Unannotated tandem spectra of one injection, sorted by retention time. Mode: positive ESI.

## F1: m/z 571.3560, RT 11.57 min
93.0769	999
528.3509	848
321.1505	716
439.3451	697
134.0943	659
460.2904	565
226.1151	528
497.8392	528
137.1313	490
491.2544	490
524.3690	490
229.1934	471
475.9505	471
531.3231	471
556.3123	471
218.0825	452
291.1609	452
423.2928	452
244.1104	434
319.3289	434
466.1898	434
202.1568	415
459.2837	415
192.1331	396
306.0065	396
315.2326	396
555.3775	396
165.0883	377
364.7263	377
371.2119	377
413.2281	377
525.2640	377
543.2433	377
117.0912	358
350.2478	358

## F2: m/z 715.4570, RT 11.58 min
715.4644	999
147.0096	127
304.1609	127
526.2469	82
177.1224	66
369.0718	60
378.2304	54
99.0528	51
674.2822	51
486.3086	49
696.4872	49
318.1754	48
311.1874	43
580.9265	43
634.3738	42
356.9288	40
705.4670	40
252.7143	39
157.1236	37
699.4502	37
177.1757	36
371.2335	36
618.5093	36
504.3049	34
403.2579	32
117.0890	31
385.3036	31
395.1957	31
414.0540	31
519.3411	31
575.3199	31
592.5512	31
686.9279	31

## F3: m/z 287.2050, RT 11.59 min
109.1026	999
259.1678	985
123.0853	837
161.1319	689
273.1552	651
273.1653	624
229.1878	594
227.1800	554
245.1244	536
123.0767	534
81.0719	500
187.1498	486
259.1364	486
204.8955	472
78.0477	432
83.0880	418
96.0929	418
231.1881	418
165.1185	391
95.0798	351
196.0793	337
135.1211	324
272.1529	310
111.0072	297
126.9629	283
150.1375	283
151.1084	283
171.1127	283
223.0668	283
273.1224	283
147.1199	270
157.0600	270
182.1116	270
220.1050	270
245.0880	270
246.1343	270

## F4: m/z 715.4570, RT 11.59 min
715.4601	999
655.4119	176
448.3867	148
442.2695	109
479.1520	105
457.3877	102
340.2226	98
498.2837	98
574.4891	95
680.2399	95
163.1142	91
265.2579	84
542.3464	84
129.1021	81
583.3183	81
415.1073	77
357.1248	74
524.2494	74
552.9518	74
653.4651	74
218.7996	70
420.2000	70
671.4349	70
237.1063	67
387.3708	67
487.3789	67
503.2290	67
669.3062	67
275.1527	63
455.2852	63

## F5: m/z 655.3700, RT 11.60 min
595.3589	999
100.0393	840
331.2199	794
559.4892	681
429.3073	613
638.2814	613
152.1018	590
608.3712	590
625.3842	590
491.3507	545
504.7896	545
101.0589	522
429.2452	522
179.1434	500
609.3997	500
644.0046	500
103.0742	454
139.1489	454
223.0068	454
382.0767	454
398.2317	454
470.2353	454
558.0635	454
595.2637	454
614.4175	454
103.0368	431
456.2826	431
569.9613	431
573.4245	431
614.3794	431
87.0475	409

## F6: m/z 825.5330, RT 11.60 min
825.5399	999
451.3103	245
495.3407	160
797.5089	148
577.4018	118
185.0928	103
733.9899	103
125.0937	91
172.1042	91
626.0307	91
546.9391	85
499.2392	82
537.2925	82
577.3492	82
790.6165	82
291.2230	79
405.2175	79
600.3938	79
397.2076	73
427.1291	73
561.3897	73
693.2863	73
768.3858	73
477.3451	70
696.2134	67
799.4703	67
358.3141	64
384.2152	61
651.4627	61
672.4954	61
734.0709	61
423.2849	57
449.2386	57
745.9091	57
781.5167	57
807.4675	57

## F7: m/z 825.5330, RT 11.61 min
825.5349	999
652.8397	93
442.1890	73
757.4391	72
100.1129	55
744.2735	55
197.0797	46
741.4633	46
277.1982	43
304.1368	41
229.1414	40
279.2092	40
758.4614	38
784.9550	37
361.8237	35
523.4221	35
527.7215	35
580.3208	35
707.9526	35
745.5182	35
254.1408	33
758.1346	33
816.5242	33
423.2468	32
738.3622	32
243.9495	30
403.6701	30
481.2899	30
515.0721	30
727.3090	30
808.3378	30

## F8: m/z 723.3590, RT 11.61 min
677.3687	999
678.3657	357
678.3889	112
535.3451	96
199.1470	58
367.1839	46
421.3199	42

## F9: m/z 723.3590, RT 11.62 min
677.3571	999
677.3850	519
678.3794	421
678.3565	392
528.2563	112
307.1634	105
341.1080	90
113.1186	67
655.4588	67
706.4377	66
258.0594	64
617.3397	62
687.4665	55
362.0769	50
651.9601	50
529.2001	47
574.9871	47
235.9146	45
455.2751	45
467.1440	45
589.4352	45
623.1880	45
305.1038	43
425.1415	43
640.9733	43
678.4098	43
679.3863	43
715.3690	43
193.0521	41
598.4363	41
613.7814	41

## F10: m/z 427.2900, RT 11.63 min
387.2594	999
387.2807	925
363.2217	627
392.2908	507
271.1505	492
387.2418	492
318.0345	463
387.1180	463
217.0861	447
230.1601	447
256.1003	447
409.1774	447
111.0912	432
81.0710	418
192.1315	373
89.0592	358
298.1885	358
260.9797	343
360.9461	343
399.1926	343
386.2543	328
109.0671	313
327.2404	313
369.3529	313
386.2694	313
189.0178	298
123.0430	283
142.9358	283
185.0919	283
193.1952	283
299.1025	283
346.9357	283
386.2239	283
103.0562	268
143.0491	268
167.1032	268

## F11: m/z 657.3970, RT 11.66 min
418.7608	999
459.2803	895
599.3469	853
488.1937	790
597.3983	645
165.0952	624
59.0549	541
635.3804	541
181.0859	520
616.3454	520
424.1459	500
598.4158	500
59.0496	479
142.1589	437
155.1117	437
512.0365	437
640.4237	437
326.0883	416
416.1364	416
489.2731	416
608.8715	416
609.9712	416
610.1570	416
266.2848	395
303.1319	395
310.9834	395
250.0006	374
449.1359	374
517.3373	374
548.5740	374
628.3977	374

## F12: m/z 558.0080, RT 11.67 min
354.8821	999
222.1231	948
128.0760	913
178.1241	637
380.1542	620
476.3159	569
517.2026	517
432.2338	482
509.2884	482
354.0517	448
268.9986	431
480.2647	431
200.8618	413
351.2944	413
511.3184	413
283.1527	396
517.2211	396
344.0846	362
181.0818	345
431.3011	345
514.3625	345
454.2570	327
253.1832	310
286.0784	310
290.1183	310
325.1230	310
343.0620	310
491.2183	310
518.3554	310

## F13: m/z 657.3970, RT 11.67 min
613.7256	999
459.2917	956
559.4553	465
486.3865	336
622.4052	327
283.1797	310
436.2378	267
531.6310	250
227.1675	241
387.1880	233
274.2529	224
389.2600	207
477.2220	207
89.0615	198
177.1164	198
249.1719	189
572.4344	189
171.0984	181
401.2389	181
430.2954	181
193.0866	172
593.3115	172
617.4182	172
159.1174	164
576.4905	164
133.0834	155
366.7113	155
387.2766	155
463.8319	155
617.2463	155

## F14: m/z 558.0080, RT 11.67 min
222.1267	999
157.0922	594
279.1012	559
222.1180	523
244.9228	428
207.1334	416
359.2009	416
109.1036	381
80.0571	357
286.1768	357
412.1238	333
371.2072	321
518.2940	321
484.2417	285
499.3848	285
303.1214	273
255.2254	262
300.1977	262
316.8246	262
389.3347	262
273.1121	250
287.1510	250
447.2229	250
328.1679	238
341.1340	238
422.1973	238
449.2668	238
511.5195	226

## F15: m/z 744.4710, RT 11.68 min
405.2384	999
653.8634	483
184.0775	467
467.3022	467
509.3160	467
509.4731	467
687.4330	467
576.2804	451
685.4406	451
428.2691	435
646.5064	419
502.0354	403
384.2715	387
665.3896	387
459.0781	370
563.3666	338
311.0645	322
341.2654	322
395.1667	322
726.1432	322
361.2919	306
730.4167	306
172.1213	290
194.9995	290
203.1085	290
256.2569	290
468.2989	290
657.3776	290
696.2296	290

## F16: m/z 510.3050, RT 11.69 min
160.0041	999
356.0904	698
369.2020	618
469.3216	602
247.0934	539
325.1750	523
153.0868	508
171.1459	491
149.0239	476
467.3038	428
136.1181	412
279.1094	412
174.1143	397
405.8094	381
154.0611	365
203.1243	365
134.0842	349
396.2198	349
128.1166	333
391.2338	333
115.0751	317
117.0925	317
144.1127	317
207.0719	317
285.1610	317
357.0403	317
417.3778	317
420.7198	317
428.2162	317
469.2795	317
389.3100	301
481.7716	301
492.4100	301
109.1077	285

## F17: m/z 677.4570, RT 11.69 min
643.4313	999
635.4349	412
593.4237	374
649.4180	358
659.5565	328
454.6648	313
269.2643	305
541.2629	290
673.3542	282
476.0589	252
249.1160	236
421.2293	236
365.2115	221
519.3191	214
648.4240	206
659.4760	206
261.1508	198
387.1320	198
433.7397	198
95.0840	191
478.3503	191
505.8181	191
618.3911	191
669.4183	191
140.0675	183
509.2994	183
602.3062	183
659.0897	183
241.1359	175
593.3353	168
157.1201	160
279.1161	160
376.2977	160
575.4283	160
588.3427	160
613.7199	160

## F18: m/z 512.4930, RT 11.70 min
342.1200	999
348.1593	946
115.0755	807
470.2249	789
133.1042	719
348.3026	561
301.1767	438
156.1032	421
101.0995	403
376.2498	403
185.0396	386
283.2599	386
327.2052	386
140.1559	368
203.1639	368
220.9917	368
283.1743	351
354.6764	351
450.2739	351
451.2086	351
123.0815	333
235.1319	333
430.4410	333
256.2591	316
428.1972	316
457.2578	316
471.3441	316

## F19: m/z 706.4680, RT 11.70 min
706.4614	999
363.2540	592
664.4673	554
537.3578	428
151.0415	416
569.3837	416
548.4009	378
671.6502	378
339.1753	365
504.1203	353
263.2397	340
389.2682	340
492.8639	340
64.9795	315
678.4529	315
629.0895	302
673.8535	302
328.1761	290
508.2442	290
261.1477	277
232.0653	264
620.8351	264
396.9709	252
443.3198	252
534.3969	252
689.4450	252
692.0332	252
520.0692	239
588.1476	239

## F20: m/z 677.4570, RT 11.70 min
505.4032	999
235.1043	934
649.4337	934
660.5585	891
628.3802	630
180.1679	608
666.9268	608
433.3241	565
516.2424	565
535.4943	565
642.3597	565
489.3647	543
405.3023	521
458.1953	521
631.9450	521
231.1012	500
595.2378	500
643.5430	500
463.3364	478
187.0715	456
304.2029	456
306.2402	456
457.3611	456
636.3741	456
176.0641	434
492.3442	434
510.9469	434
565.0504	434
571.7845	434
634.3455	434
649.9376	414
99.0798	413
283.1847	413
369.2137	413
586.3722	413
618.4988	413

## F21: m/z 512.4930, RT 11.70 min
312.3089	999
283.2564	663
473.2774	621
430.4470	610
430.4216	463
470.2384	444
470.2245	377
173.1147	358
476.3803	326
327.1916	316
298.1823	294
495.3034	284
133.0935	273
111.1173	263
259.1313	263
201.1312	252
256.2596	252
301.3553	252
345.1373	252
479.2937	252
236.9721	231
283.2679	231
271.1197	221
323.1473	221
494.4309	221
175.1498	210
208.1095	210
239.1442	210
256.2744	210
264.9382	210
372.9653	210
107.0904	200
120.0542	200
133.0874	200
394.2586	200
359.1264	189

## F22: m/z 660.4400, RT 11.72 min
660.4342	999
389.2574	719
481.1924	666
426.3098	599
491.2866	599
607.4242	546
491.3407	493
335.1827	466
626.4089	466
133.0812	453
548.2721	440
233.1850	413
115.0748	399
249.1822	399
246.1063	386
459.2965	373
547.4257	373
612.0434	373
453.3080	346
145.0802	333
581.3514	333
239.1411	320
599.5024	320
581.1584	293
642.4590	293
235.2009	280
291.2171	280
491.7912	280
599.4832	280
187.1086	266
489.3277	266
529.6681	266
255.1130	253
340.2420	253
377.3014	253
576.3236	253

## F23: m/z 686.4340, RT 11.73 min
117.0938	999
409.1980	539
134.0894	494
487.3339	393
288.2142	303
557.5942	303
585.4544	303
577.2083	292
412.0537	281
627.6098	281
248.1651	269
302.0826	269
608.3568	269
623.4368	269
545.4589	258
175.1235	247
316.9621	247
428.9101	236
551.3682	236
164.0017	224
466.1930	224
646.2593	224
113.1008	213
120.0587	213
337.2708	213
365.1876	213
572.1711	213
250.1753	202
272.0571	202

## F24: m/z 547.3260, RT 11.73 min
489.4167	999
459.4238	901
529.4413	829
363.2914	804
525.6335	779
119.0917	731
211.0491	682
277.1525	682
413.3290	682
265.1264	658
425.7142	658
511.7943	658
130.0856	633
461.3640	585
107.0804	536
343.3334	536
191.1191	512
229.1292	512
269.2577	512
501.2800	512
217.0812	487
249.1542	487
299.0889	487
302.9441	487
361.2725	487
375.3128	487
409.6973	487
424.8258	487
465.3237	487
481.3294	487
487.3816	487
507.3243	487
530.2919	487
545.7926	487
164.9379	463
165.0614	463

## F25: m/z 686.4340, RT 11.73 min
686.4247	999
681.4267	245
407.1832	195
645.2550	195
250.1801	184
375.0789	184
379.1496	156
379.2680	156
665.4130	156
333.2825	139
561.1289	139
658.3806	139
525.3341	134
557.3838	128
621.0700	128
89.0637	123
399.2795	117
411.1709	117
133.0869	111
235.1633	111
301.0783	111
439.1287	111
469.3557	111
602.2322	111
153.0546	106
549.3234	106
664.8986	106
200.0796	100
339.1196	100
387.1236	100
415.2844	100
600.3986	100
630.1872	100

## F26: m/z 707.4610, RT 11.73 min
707.4517	999
648.4931	251
554.3384	243
519.3829	227
152.1622	187
323.1911	187
659.4048	152
413.1265	144
699.9123	132
491.3197	120
388.2557	116
420.3301	112
606.2741	112
535.2548	108
620.5052	104
293.1348	96
331.3055	96
653.4501	96
189.0112	92
490.3315	92
574.0482	92
177.1553	88
207.1761	88
420.3484	88
217.1337	84
315.1599	84
319.0533	84
611.3873	84
661.2424	84
685.0974	84
113.0621	80
265.2058	80
417.3661	80
493.2965	80
646.4880	80
690.2451	80

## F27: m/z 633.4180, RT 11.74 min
633.4109	999
425.7352	466
428.9799	453
583.3558	453
385.1214	400
435.2433	373
375.2413	347
417.3435	333
201.0725	320
438.1052	320
461.2447	320
487.2772	320
587.3851	320
615.4246	307
261.1069	293
143.1592	280
274.1816	280
318.9753	280
372.3367	280
491.3798	280
569.8632	280
593.3623	280
117.9611	267
241.2157	267
279.2726	267
377.2018	267
459.3300	267
463.3679	267
558.4308	267
576.3431	267
583.3787	267
590.5027	267
599.3796	267
623.1048	267
588.2865	253

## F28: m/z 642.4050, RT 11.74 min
621.3939	999
578.2474	494
435.2887	464
400.9997	383
597.3919	373
352.2216	303
519.3406	282
334.9365	272
205.1445	262
411.3484	262
607.4722	252
438.9373	242
365.3192	232
476.0091	232
105.0923	222
406.7270	222
479.2816	202
510.3771	202
451.2310	192
135.0972	182
162.0255	182
345.1442	182
384.2306	182
433.2530	182
435.3735	182
443.2669	182
457.4005	182
581.4104	182

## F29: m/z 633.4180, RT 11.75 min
177.1196	999
545.4019	858
570.5186	562
630.5834	562
560.3734	500
82.0021	437
549.1955	421
514.3804	406
496.7881	390
532.8815	390
181.0185	375
271.0816	375
337.2464	375
242.9312	359
336.7036	359
433.2131	359
455.3650	359
540.9116	359
231.1779	328
472.3442	328
506.4116	328
103.0717	312
112.1112	312
302.7493	312
386.3468	312
388.2537	312
445.3986	312
451.8681	312
474.5455	312
598.2742	312
260.1539	296
328.1687	296
373.2939	296
535.0413	296

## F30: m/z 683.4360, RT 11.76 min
89.0645	999
664.4070	879
457.2270	793
244.8223	758
585.5173	758
536.3223	707
379.2747	586
571.3817	586
117.0916	517
576.3635	482
193.1292	465
445.7748	448
473.3285	448
568.3249	448
577.5736	448
650.4354	431
445.2686	413
644.4503	396
614.3845	362
115.1110	345
297.1559	345
494.8247	345
506.3156	345
547.3568	345
624.3389	345
642.9747	345
123.0384	327
418.2026	327
649.4525	327
195.1233	310

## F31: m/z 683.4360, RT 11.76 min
101.1016	999
683.4439	940
115.0818	749
644.4227	590
406.3255	545
553.3593	522
598.3824	500
193.1336	488
635.2280	488
615.8881	409
476.2789	397
176.0288	386
625.3862	340
177.1107	318
222.1046	318
636.4305	318
541.2920	306
657.4004	306
421.1516	295
454.1423	295
599.9689	295
239.2363	284
316.0966	284
563.5095	284
584.8931	284
597.4307	284
101.0627	272
238.1487	272
451.3104	272
616.4323	272
305.2722	261
615.3480	261
649.4418	261
399.2440	238
441.2603	238
391.1306	227

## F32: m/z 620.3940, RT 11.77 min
89.0568	999
499.0179	962
557.4142	888
557.3416	869
535.3109	740
521.4200	666
360.2722	648
424.1942	629
165.0994	555
212.0579	555
587.1309	555
359.7313	537
369.1096	518
411.2426	462
462.2871	462
261.1449	444
280.1002	444
503.4020	444
593.3315	444
207.0697	425
251.1255	425
501.3932	425
180.9993	407
431.8794	407
445.2411	407
520.3152	388
557.2900	388

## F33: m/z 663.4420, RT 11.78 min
663.4328	999
281.2651	231
565.3506	161
365.2319	157
527.3771	147
463.1212	119
238.0042	116
549.3853	112
449.3201	105
524.4962	105
552.3438	105
634.0458	101
123.0445	94
301.0849	94
89.0610	91
583.3212	91
396.3576	88
115.0863	84
281.2526	84
298.9203	84
419.2304	84
428.0391	84
551.3354	84
174.1278	81
523.4766	81
600.2272	77
611.8910	77
291.2382	74
367.2038	74
533.3291	74
585.3489	74
378.9396	70
393.1616	70
535.3109	70
573.4626	70
637.9122	70

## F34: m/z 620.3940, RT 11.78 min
250.2070	999
561.4597	731
404.3440	536
445.0110	500
207.1028	487
485.8202	402
535.8773	378
405.3329	329
469.7346	329
335.1638	317
407.3172	317
249.1845	305
449.2507	305
499.2994	305
546.3900	305
566.3973	268
109.1059	244
156.0777	244
263.2147	244
464.5438	244
519.3115	244
544.4194	244
397.2337	231

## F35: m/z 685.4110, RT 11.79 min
433.2314	999
500.4918	921
594.4030	896
279.0097	820
139.0756	794
341.0241	794
570.4238	768
356.0752	742
133.0915	717
367.8279	691
403.3673	691
328.3012	666
432.2922	666
523.2459	589
614.0041	589
645.0593	589
393.2036	563
424.7815	563
558.4109	563
644.3852	563
186.9162	512
300.9814	512
388.0843	512
408.3566	512
418.9810	512
501.8643	512
533.1357	512
602.9433	512
278.9246	487
586.3904	461

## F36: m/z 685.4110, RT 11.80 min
285.1820	999
223.0922	857
593.3783	799
611.4218	799
668.1890	799
407.3651	771
415.2093	771
415.2770	714
459.2784	714
557.6580	685
599.1880	685
650.4305	685
642.4536	657
394.4425	628
514.2166	600
230.0793	571
269.1251	571
329.1071	571
363.2020	571
603.1926	571
112.1064	542
335.2936	542
445.2148	542
412.2213	514
418.3419	514
425.1036	514
430.2318	514
519.3402	514
565.8085	514
645.4057	514

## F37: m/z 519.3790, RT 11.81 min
519.3781	999
344.1292	414
504.0035	317
431.3867	283
207.1065	268
362.1553	214
461.3762	171
461.9254	166
460.3889	156
172.0458	146
363.2564	146
364.9935	146
189.1644	141
305.1767	141
479.1683	136
479.3428	136
447.3398	132
443.3762	127
478.2360	127
137.0602	122
458.3599	122
95.0822	117
281.0483	117
439.2156	117
446.2471	117
367.1411	112
457.3975	112
139.1111	107
241.1632	107
372.1915	107
435.2975	107
109.0714	102
125.1314	102
177.1620	102
217.2101	102
221.1173	102

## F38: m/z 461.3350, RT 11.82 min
421.2444	999
181.0965	979
216.9284	540
185.1458	530
383.2849	408
419.3798	337
417.2322	306
189.1293	296
329.8202	265
346.2100	245
418.3686	245
421.2644	245
443.3548	245
267.0865	235
95.0844	214
317.1298	204
385.3215	204
179.0241	194
241.0321	194
418.7927	194
424.0636	194
187.1470	184
285.2140	184
333.2075	184
338.9463	184
339.1772	184
340.2055	184

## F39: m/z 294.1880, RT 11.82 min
222.1297	999
252.1752	729
201.0582	614
199.0395	416
107.0438	406
223.1344	385
264.1825	364
249.1071	343
266.1831	343
279.2075	323
197.1179	312
211.1132	302
265.0660	302
224.1512	291
277.1000	291
109.0656	270
157.0986	239
171.1155	229
184.0692	229
161.0927	219
279.1161	219
281.1387	219
104.0645	208
172.0887	208
225.1735	208
264.0841	208
138.0373	198
153.1938	198
155.0811	198
195.1081	198
91.0515	187
210.1254	187
238.1176	187

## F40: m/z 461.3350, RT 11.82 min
421.2557	999
395.0744	595
139.1197	547
420.2063	412
443.3630	341
223.0966	333
242.1561	333
261.1580	333
443.2756	325
227.0729	317
349.0276	222
304.2366	214
419.3412	206
347.2855	198
293.0164	190
325.2269	190
281.1672	182
175.1467	174
348.2531	174
455.0963	174
127.0720	166
225.0472	166
235.1497	166
300.2737	166
345.2671	166
363.1897	166
417.3578	158
420.2468	158
421.1931	158
243.1268	151
330.0468	151
330.0989	151
370.2720	151
420.2343	151
146.1045	143
250.1775	143

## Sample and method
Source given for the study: cover crops
Preparation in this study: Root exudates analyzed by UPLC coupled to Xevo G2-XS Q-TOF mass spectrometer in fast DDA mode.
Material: root exudate
Study: CoverCrop RootExudates LCMS/MS DDA
MassIVE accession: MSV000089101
